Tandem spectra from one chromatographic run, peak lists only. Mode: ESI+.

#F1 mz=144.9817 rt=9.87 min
|Mass|Intensity [%]|
|:---|:---|
|121.967|100|
|144.983|54|
|117.959|9|
|100.112|7|
|84.079|6|
|104.045|5|
|119.975|5|

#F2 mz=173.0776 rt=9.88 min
|Mass|Intensity [%]|
|:---|:---|
|173.078|100|
|154.964|10|
|133.914|9|
|160.087|5|

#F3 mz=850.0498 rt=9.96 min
|Mass|Intensity [%]|
|:---|:---|
|808.000|100|
|850.047|35|
|808.999|23|
|204.159|9|
|675.958|9|
|451.960|8|
|795.956|8|
|635.066|8|
|846.376|8|
|228.186|7|
|563.971|7|
|247.085|7|
|767.167|7|
|573.502|6|
|367.317|6|
|368.990|6|
|807.472|6|
|175.994|6|
|251.885|6|
|597.796|6|
|700.797|6|
|711.672|6|
|759.825|6|
|385.335|6|
|537.339|6|
|215.146|6|
|426.313|6|
|765.449|6|

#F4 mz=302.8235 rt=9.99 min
|Mass|Intensity [%]|
|:---|:---|
|162.906|100|
|180.915|71|
|285.814|70|
|80.948|45|
|115.076|37|
|255.881|36|
|257.231|34|
|184.889|32|
|284.819|32|
|147.016|30|
|267.059|30|
|237.897|27|
|301.154|27|
|113.058|25|
|149.021|25|
|247.240|25|
|224.951|22|
|250.887|22|
|283.213|22|
|238.134|19|
|169.097|18|

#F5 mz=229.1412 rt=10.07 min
|Mass|Intensity [%]|
|:---|:---|
|229.142|100|
|184.890|15|
|150.070|12|
|113.076|9|
|181.005|9|
|186.983|9|
|162.913|7|
|148.088|7|
|163.956|6|
|161.999|6|
|145.088|4|

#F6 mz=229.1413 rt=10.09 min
|Mass|Intensity [%]|
|:---|:---|
|229.140|100|
|148.081|12|
|188.913|11|
|211.214|9|
|184.890|8|
|107.972|8|
|155.978|7|
|157.067|7|
|119.975|6|
|168.068|5|
|211.123|5|
|182.895|5|

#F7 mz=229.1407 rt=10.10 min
|Mass|Intensity [%]|
|:---|:---|
|229.137|100|
|90.983|11|
|224.043|9|
|219.997|7|
|204.985|5|
|212.126|4|

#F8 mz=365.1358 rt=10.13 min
|Mass|Intensity [%]|
|:---|:---|
|365.137|100|
|182.892|12|
|149.032|11|
|322.219|11|
|318.891|10|
|300.004|9|
|203.976|9|
|182.108|8|
|189.982|7|
|321.981|7|
|102.058|7|
|109.101|7|
|158.968|7|
|340.022|6|
|145.074|6|
|280.830|6|
|227.946|5|
|303.050|5|
|326.081|5|
|363.207|5|

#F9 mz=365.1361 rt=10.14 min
|Mass|Intensity [%]|
|:---|:---|
|365.135|100|
|231.151|6|
|133.084|5|
|195.087|5|
|82.945|4|
|326.021|4|
|363.143|4|
|90.977|4|
|336.904|4|
|298.874|4|
|226.954|4|
|320.787|4|
|252.883|3|
|347.328|3|
|347.113|3|
|182.912|3|
|231.052|3|
|269.860|3|
|147.080|3|
|207.008|3|
|257.234|3|
|297.103|3|
|329.206|2|
|138.052|2|
|316.888|2|
|300.884|2|
|363.295|2|

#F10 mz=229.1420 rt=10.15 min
|Mass|Intensity [%]|
|:---|:---|
|229.140|100|
|187.059|17|
|126.053|13|
|163.967|13|
|175.144|10|
|188.131|10|
|144.029|9|
|211.125|9|
|128.952|7|
|186.976|7|
|151.117|7|
|184.888|7|

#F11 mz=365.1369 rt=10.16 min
|Mass|Intensity [%]|
|:---|:---|
|365.134|100|
|184.884|11|
|252.880|10|
|299.883|9|
|259.246|8|
|278.867|7|
|216.920|7|
|193.068|6|
|298.882|6|
|360.713|6|
|266.992|6|
|317.887|5|
|208.984|5|

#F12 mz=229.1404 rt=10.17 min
|Mass|Intensity [%]|
|:---|:---|
|229.140|100|
|119.088|11|
|157.124|10|
|188.990|10|
|82.057|10|
|187.041|9|
|82.944|9|
|184.870|9|
|186.884|8|
|227.242|8|
|185.084|8|
|163.959|5|

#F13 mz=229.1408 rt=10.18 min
|Mass|Intensity [%]|
|:---|:---|
|229.140|100|
|184.883|33|
|204.968|16|
|188.905|14|
|175.132|12|
|210.121|12|
|189.119|11|
|119.973|9|
|168.068|8|
|211.125|7|

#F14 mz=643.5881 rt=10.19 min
|Mass|Intensity [%]|
|:---|:---|
|643.588|100|
|171.014|76|
|601.491|58|
|391.307|58|
|137.008|46|
|407.303|46|
|602.489|36|
|172.013|35|
|641.479|34|
|392.309|31|
|197.009|26|
|198.990|25|
|153.008|24|
|118.999|22|
|408.294|21|
|641.546|19|
|216.124|17|
|76.940|16|
|603.487|16|
|641.897|15|
|362.933|15|
|332.108|14|
|640.421|14|
|277.142|14|
|332.084|14|
|393.289|14|
|598.715|14|
|174.011|13|

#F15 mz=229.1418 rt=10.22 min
|Mass|Intensity [%]|
|:---|:---|
|229.140|100|
|211.122|17|
|182.891|14|
|140.997|12|
|144.964|8|
|115.963|6|
|187.126|6|
|212.060|5|
|227.146|5|
|184.882|4|

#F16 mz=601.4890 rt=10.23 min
|Mass|Intensity [%]|
|:---|:---|
|601.487|100|
|229.001|31|
|213.006|19|
|197.013|10|
|194.995|9|
|247.011|7|
|179.002|7|
|179.999|7|
|232.998|7|
|210.994|6|
|214.985|6|
|231.004|5|
|267.082|5|
|182.990|5|
|198.992|4|
|196.981|4|
|283.090|4|
|196.002|3|
|164.985|3|
|268.092|3|
|599.435|3|
|125.033|3|
|437.272|3|
|211.051|2|
|273.896|2|
|195.049|2|
|281.112|2|
|403.730|2|

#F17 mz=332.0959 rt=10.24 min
|Mass|Intensity [%]|
|:---|:---|
|332.099|100|
|162.905|21|
|314.082|18|
|240.273|16|
|164.872|14|
|198.935|14|
|289.904|12|
|306.909|12|
|308.892|12|
|190.013|12|
|203.041|10|
|258.863|10|
|264.876|10|
|272.077|10|
|289.156|10|
|163.907|9|
|240.078|9|
|293.157|9|
|165.078|9|
|310.907|9|
|181.918|8|
|330.240|5|
|228.088|5|

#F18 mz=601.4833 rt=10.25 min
|Mass|Intensity [%]|
|:---|:---|
|601.485|100|
|229.004|16|
|214.988|15|
|213.005|14|
|210.992|11|
|179.000|9|
|247.011|8|
|197.013|8|
|214.008|7|
|230.994|6|
|196.976|6|
|232.993|5|
|198.995|5|
|182.978|4|
|599.459|4|
|267.095|4|
|215.032|3|
|200.969|3|
|190.897|3|
|184.889|3|
|184.992|3|
|248.990|3|
|198.010|2|
|400.391|2|
|237.043|2|
|525.082|2|
|249.081|2|
|530.959|2|

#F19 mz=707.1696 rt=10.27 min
|Mass|Intensity [%]|
|:---|:---|
|707.167|100|
|87.045|6|
|373.093|5|
|223.064|5|
|691.609|5|
|579.982|4|
|447.126|4|
|371.109|4|
|429.092|3|
|431.087|3|
|523.445|3|
|705.502|3|
|361.027|3|
|549.342|3|
|391.230|3|
|286.006|3|
|216.815|2|
|299.048|2|
|692.702|2|
|310.295|2|
|322.333|2|
|646.607|2|
|309.225|2|
|407.346|2|
|313.254|2|
|659.577|2|
|692.608|2|
|355.062|2|

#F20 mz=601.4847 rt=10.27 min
|Mass|Intensity [%]|
|:---|:---|
|601.485|100|
|229.003|32|
|197.011|31|
|213.005|29|
|214.984|15|
|281.104|15|
|247.011|14|
|194.995|13|
|214.002|12|
|196.974|12|
|215.020|8|
|232.996|7|
|283.085|6|
|164.985|6|
|231.013|6|
|267.096|5|
|90.979|5|
|179.001|4|
|198.011|4|
|230.001|4|
|198.982|4|
|247.067|4|
|99.071|4|
|180.994|4|
|230.986|4|
|234.042|4|
|239.030|4|
|246.949|4|

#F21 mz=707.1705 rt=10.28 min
|Mass|Intensity [%]|
|:---|:---|
|707.170|100|
|374.098|4|
|447.111|4|
|691.604|4|
|226.046|3|
|372.103|3|
|448.115|3|
|446.120|3|
|705.595|3|
|371.101|2|
|301.058|2|
|705.535|2|
|184.074|2|
|704.583|2|
|373.108|2|
|311.694|2|
|167.053|2|
|445.118|2|
|430.091|2|
|379.313|2|
|691.460|2|
|703.619|2|
|586.705|2|
|645.569|2|
|703.513|2|
|225.065|2|
|609.071|1|
|179.138|1|

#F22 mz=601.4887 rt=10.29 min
|Mass|Intensity [%]|
|:---|:---|
|601.484|100|
|213.004|26|
|197.009|21|
|194.997|20|
|214.986|19|
|229.001|15|
|267.088|14|
|198.012|14|
|247.008|10|
|196.972|9|
|179.001|9|
|214.005|9|
|231.022|8|
|182.998|7|
|198.998|7|
|180.992|7|
|182.980|6|
|283.097|6|
|210.990|5|
|281.116|5|
|215.025|5|
|230.996|5|
|362.922|5|
|200.992|5|
|197.974|5|
|81.020|4|
|346.798|4|
|104.999|4|

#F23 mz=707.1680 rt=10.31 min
|Mass|Intensity [%]|
|:---|:---|
|707.167|100|
|705.586|7|
|691.593|6|
|372.103|6|
|184.887|5|
|373.091|4|
|447.120|4|
|226.045|4|
|703.581|4|
|223.070|4|
|268.140|4|
|524.472|4|
|588.331|4|
|352.808|4|
|224.057|4|
|579.980|3|
|587.233|3|
|692.591|3|
|355.071|3|
|379.312|3|
|300.063|3|
|704.428|3|
|705.483|3|
|225.033|3|
|432.088|3|
|369.981|3|
|398.081|3|
|693.599|3|

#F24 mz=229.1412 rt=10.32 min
|Mass|Intensity [%]|
|:---|:---|
|229.140|100|
|167.917|11|
|139.109|10|
|184.888|10|
|181.972|9|
|147.077|7|
|148.083|7|
|159.086|5|
|212.089|4|

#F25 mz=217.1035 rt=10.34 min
|Mass|Intensity [%]|
|:---|:---|
|217.105|100|
|80.948|16|
|117.018|10|
|160.084|7|
|201.112|7|
|90.979|4|

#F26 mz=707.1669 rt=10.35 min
|Mass|Intensity [%]|
|:---|:---|
|707.171|100|
|705.500|16|
|704.579|14|
|691.599|8|
|379.309|7|
|705.585|7|
|579.981|6|
|393.322|5|
|307.276|5|
|644.600|5|
|125.132|4|
|245.016|4|
|153.004|4|
|431.085|4|
|538.456|4|
|622.032|4|
|694.591|4|
|345.068|4|
|565.497|4|
|167.029|4|
|447.945|4|
|373.087|3|
|385.346|3|
|452.815|3|
|608.490|3|
|646.174|3|
|692.608|3|
|155.011|3|

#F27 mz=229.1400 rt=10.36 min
|Mass|Intensity [%]|
|:---|:---|
|229.143|100|
|200.976|12|
|168.074|11|
|211.127|10|
|188.122|8|
|187.114|8|
|175.124|6|
|212.134|6|

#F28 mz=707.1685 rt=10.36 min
|Mass|Intensity [%]|
|:---|:---|
|707.166|100|
|691.590|12|
|374.110|9|
|503.851|9|
|356.074|8|
|360.039|8|
|705.468|8|
|475.939|7|
|229.047|7|
|297.239|6|
|391.760|6|
|356.433|6|
|383.259|6|
|507.812|6|
|166.093|6|
|342.997|6|
|80.949|6|
|534.660|6|
|703.700|6|
|123.117|5|
|640.428|5|
|394.850|5|
|206.900|5|
|703.591|5|
|157.124|5|
|380.305|5|
|476.757|5|
|567.655|5|

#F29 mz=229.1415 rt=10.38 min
|Mass|Intensity [%]|
|:---|:---|
|229.140|100|
|184.887|23|
|157.120|12|
|90.976|8|
|200.112|8|
|163.963|8|
|141.985|6|
|162.999|6|
|210.886|6|
|159.946|5|
|123.082|5|
|137.985|4|
|157.083|3|

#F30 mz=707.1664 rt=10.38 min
|Mass|Intensity [%]|
|:---|:---|
|707.172|100|
|691.592|17|
|704.524|14|
|692.606|13|
|379.311|11|
|704.603|10|
|705.554|9|
|371.100|9|
|392.755|9|
|703.590|9|
|703.473|8|
|490.718|8|
|616.063|8|
|703.057|8|
|705.486|7|
|99.083|6|
|420.515|6|
|692.388|6|
|101.006|6|
|370.933|6|
|653.373|6|
|184.068|6|
|226.047|6|
|281.835|6|
|673.546|6|
|703.172|6|
|704.222|6|
|313.261|6|

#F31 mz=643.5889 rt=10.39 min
|Mass|Intensity [%]|
|:---|:---|
|391.306|100|
|643.589|83|
|407.301|81|
|171.014|79|
|601.484|61|
|153.004|42|
|640.565|39|
|602.484|32|
|408.301|30|
|409.299|26|
|603.504|23|
|641.437|22|
|389.293|21|
|213.005|19|
|640.997|17|
|117.090|16|
|184.881|16|
|249.068|16|
|286.153|15|
|603.432|15|
|287.238|15|
|317.064|15|
|353.212|15|
|284.789|14|
|332.103|14|
|157.001|13|
|173.014|13|
|243.117|13|

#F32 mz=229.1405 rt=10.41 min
|Mass|Intensity [%]|
|:---|:---|
|229.140|100|
|184.883|19|
|163.965|13|
|90.977|12|
|175.135|9|
|173.084|8|
|134.069|8|
|186.964|8|
|165.965|7|
|186.800|6|

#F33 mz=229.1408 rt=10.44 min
|Mass|Intensity [%]|
|:---|:---|
|229.141|100|
|189.114|19|
|125.001|13|
|171.082|13|
|145.954|11|
|184.887|11|
|118.966|10|
|97.060|10|
|175.135|10|
|119.973|9|
|159.967|8|
|181.979|8|
|183.096|8|
|165.046|7|
|164.971|5|

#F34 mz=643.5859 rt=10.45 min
|Mass|Intensity [%]|
|:---|:---|
|643.592|100|
|601.487|42|
|171.014|30|
|407.301|23|
|153.006|23|
|641.466|20|
|408.299|18|
|267.098|17|
|156.021|16|
|155.024|16|
|391.302|15|
|641.560|14|
|263.093|14|
|90.981|14|
|164.990|13|
|172.014|13|
|213.001|11|
|170.989|11|
|240.055|11|
|130.877|10|
|564.163|9|
|578.769|9|
|211.816|9|
|382.808|9|
|584.667|9|
|211.994|8|
|289.029|8|
|351.140|8|

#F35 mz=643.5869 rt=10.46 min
|Mass|Intensity [%]|
|:---|:---|
|643.586|100|
|641.480|73|
|640.550|40|
|391.313|35|
|171.012|31|
|137.007|31|
|602.479|30|
|601.481|30|
|407.298|21|
|641.580|21|
|408.296|20|
|233.152|19|
|180.976|18|
|157.018|17|
|561.400|17|
|155.026|17|
|374.106|16|
|463.039|16|
|449.283|16|
|281.102|15|
|404.001|15|
|156.018|15|
|197.008|15|
|371.115|15|
|154.002|14|
|545.723|14|
|196.972|14|
|198.010|14|

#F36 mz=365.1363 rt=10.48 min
|Mass|Intensity [%]|
|:---|:---|
|365.136|100|
|184.890|8|
|226.930|7|
|252.878|6|
|83.088|6|
|77.006|6|
|95.085|6|
|99.097|5|
|301.865|5|
|341.969|4|
|363.298|4|
|262.183|4|
|111.111|4|
|138.053|4|
|162.106|4|
|284.807|4|
|297.097|4|
|324.825|4|
|363.217|4|
|336.171|3|
|160.965|3|
|349.341|3|
|324.858|2|
|221.073|2|
|335.127|2|
|266.187|2|
|298.882|2|
|362.187|2|

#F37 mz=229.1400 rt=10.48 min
|Mass|Intensity [%]|
|:---|:---|
|229.142|100|
|211.126|19|
|186.969|8|
|212.125|8|
|149.070|7|
|108.044|7|
|156.985|6|
|90.973|5|
|184.884|3|

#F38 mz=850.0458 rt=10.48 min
|Mass|Intensity [%]|
|:---|:---|
|808.004|100|
|850.040|47|
|809.009|16|
|299.935|15|
|675.989|12|
|681.564|10|
|679.547|9|
|319.928|9|
|254.976|8|
|680.552|8|
|660.096|8|
|543.969|8|
|810.004|8|
|379.265|8|
|487.305|8|
|587.385|8|
|807.233|8|
|846.733|8|
|185.951|7|
|575.895|7|
|227.036|7|
|386.236|7|
|431.353|7|
|641.477|7|
|789.586|7|
|667.912|7|
|279.012|7|
|574.503|7|

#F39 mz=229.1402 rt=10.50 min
|Mass|Intensity [%]|
|:---|:---|
|229.137|100|
|186.982|17|
|182.891|15|
|211.124|14|
|200.980|13|
|124.085|11|
|81.069|9|
|181.977|9|
|219.105|9|
|184.887|9|
|188.906|8|
|198.038|6|
|204.993|5|
|161.014|4|

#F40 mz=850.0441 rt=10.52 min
|Mass|Intensity [%]|
|:---|:---|
|808.001|100|
|850.040|61|
|809.021|25|
|827.825|12|
|211.099|12|
|175.133|10|
|466.299|10|
|635.968|10|
|245.937|9|
|693.973|9|
|847.669|9|
|440.279|9|
|543.875|8|
|822.535|8|
|563.983|8|
|174.130|8|
|634.807|8|
|847.078|8|
|696.976|7|
|168.064|7|
|223.064|7|
|245.164|7|
|589.826|7|
|809.662|7|
|261.221|7|
|284.812|7|
|322.999|7|
|711.187|7|

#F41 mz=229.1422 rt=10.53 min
|Mass|Intensity [%]|
|:---|:---|
|229.140|100|
|211.128|12|
|107.060|11|
|211.105|9|
|153.073|8|
|143.989|7|
|90.976|7|
|212.116|7|
|186.955|6|
|165.972|6|
|184.889|5|
|157.123|5|
|108.046|5|
|168.068|5|

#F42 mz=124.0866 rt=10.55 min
|Mass|Intensity [%]|
|:---|:---|
|124.087|100|
|84.040|1|

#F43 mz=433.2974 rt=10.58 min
|Mass|Intensity [%]|
|:---|:---|
|433.296|100|
|229.004|41|
|247.007|32|
|197.015|31|
|194.996|29|
|198.990|27|
|214.986|20|
|196.973|15|
|267.100|13|
|391.791|13|
|90.977|13|
|284.096|13|
|149.019|12|
|155.001|12|
|400.281|12|
|184.052|11|
|198.144|10|
|388.851|10|
|164.987|9|
|242.850|9|
|82.946|9|
|162.949|9|
|199.986|9|
|225.152|9|
|338.860|9|
|347.093|9|
|407.283|9|
|210.994|8|

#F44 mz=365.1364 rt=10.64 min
|Mass|Intensity [%]|
|:---|:---|
|365.137|100|
|226.953|17|
|252.871|9|
|226.914|6|
|337.248|6|
|90.977|6|
|336.887|6|
|159.053|6|
|363.349|5|
|168.865|5|
|229.011|5|
|320.100|5|
|163.003|5|
|309.257|5|
|349.347|5|
|351.259|4|
|348.087|4|
|229.038|4|
|326.871|4|
|204.083|4|
|324.110|3|
|363.179|3|
|316.886|3|

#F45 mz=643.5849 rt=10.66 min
|Mass|Intensity [%]|
|:---|:---|
|643.586|100|
|171.015|91|
|601.486|86|
|391.307|69|
|155.019|61|
|153.003|47|
|602.484|47|
|408.302|43|
|407.301|31|
|641.556|29|
|229.004|26|
|137.007|25|
|641.484|25|
|640.546|23|
|311.023|22|
|402.013|22|
|214.979|21|
|389.292|21|
|187.057|20|
|439.142|17|
|213.014|16|
|121.013|15|
|142.098|15|
|342.772|14|
|195.102|14|
|436.275|14|
|233.059|13|
|164.986|12|

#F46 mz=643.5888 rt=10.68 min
|Mass|Intensity [%]|
|:---|:---|
|643.592|100|
|171.013|66|
|601.486|62|
|153.005|56|
|391.305|48|
|641.479|43|
|640.557|40|
|602.494|36|
|641.568|34|
|603.491|29|
|409.310|27|
|407.304|23|
|137.007|23|
|410.280|19|
|640.973|19|
|242.845|19|
|189.075|18|
|640.491|17|
|185.117|16|
|296.190|15|
|394.322|15|
|623.541|15|
|281.252|13|
|602.452|13|
|155.016|13|
|503.420|13|
|389.290|12|
|541.398|12|

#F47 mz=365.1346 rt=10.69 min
|Mass|Intensity [%]|
|:---|:---|
|365.133|100|
|279.173|12|
|145.097|7|
|226.952|7|
|298.888|7|
|118.965|6|
|197.162|6|
|197.010|6|
|174.968|5|
|324.071|5|
|144.054|5|
|243.095|5|
|90.968|4|
|119.068|4|
|321.849|4|
|184.887|4|
|198.863|4|
|302.883|4|
|362.387|3|

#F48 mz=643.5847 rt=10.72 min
|Mass|Intensity [%]|
|:---|:---|
|171.014|100|
|643.584|94|
|640.561|63|
|602.492|63|
|601.483|62|
|407.296|55|
|391.304|52|
|641.565|41|
|155.018|38|
|137.010|31|
|153.004|31|
|389.289|26|
|164.985|24|
|641.482|21|
|560.614|20|
|641.620|18|
|197.015|18|
|409.297|18|
|501.105|17|
|145.058|17|
|365.149|17|
|640.932|17|
|171.987|16|
|192.895|16|
|642.023|16|
|603.500|16|
|204.091|15|
|624.433|15|

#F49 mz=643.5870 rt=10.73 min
|Mass|Intensity [%]|
|:---|:---|
|171.014|100|
|643.586|76|
|601.482|60|
|602.496|56|
|153.005|55|
|408.308|54|
|641.481|48|
|640.563|38|
|391.314|37|
|137.009|35|
|407.303|28|
|138.011|28|
|641.571|26|
|182.996|25|
|172.011|23|
|603.455|23|
|121.013|22|
|440.491|22|
|233.990|21|
|603.502|21|
|197.007|20|
|213.007|20|
|170.970|19|
|392.320|18|
|640.405|18|
|177.042|18|
|107.086|16|
|438.294|16|

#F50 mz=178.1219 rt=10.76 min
|Mass|Intensity [%]|
|:---|:---|
|178.124|100|
|101.002|62|
|79.054|12|
|122.082|11|
|138.086|10|
|163.084|9|
|162.080|5|

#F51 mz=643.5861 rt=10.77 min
|Mass|Intensity [%]|
|:---|:---|
|643.587|100|
|601.490|52|
|602.496|44|
|171.012|38|
|407.301|36|
|408.301|32|
|153.002|28|
|641.560|28|
|641.482|26|
|155.020|26|
|640.554|25|
|391.305|20|
|229.004|17|
|409.298|17|
|640.493|17|
|389.288|14|
|640.968|13|
|172.016|11|
|226.946|11|
|342.785|10|
|121.021|10|
|640.380|10|
|138.006|10|
|252.259|10|
|225.043|9|
|552.243|9|
|641.325|9|
|471.118|9|

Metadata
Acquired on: maXis
Run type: blank
Project: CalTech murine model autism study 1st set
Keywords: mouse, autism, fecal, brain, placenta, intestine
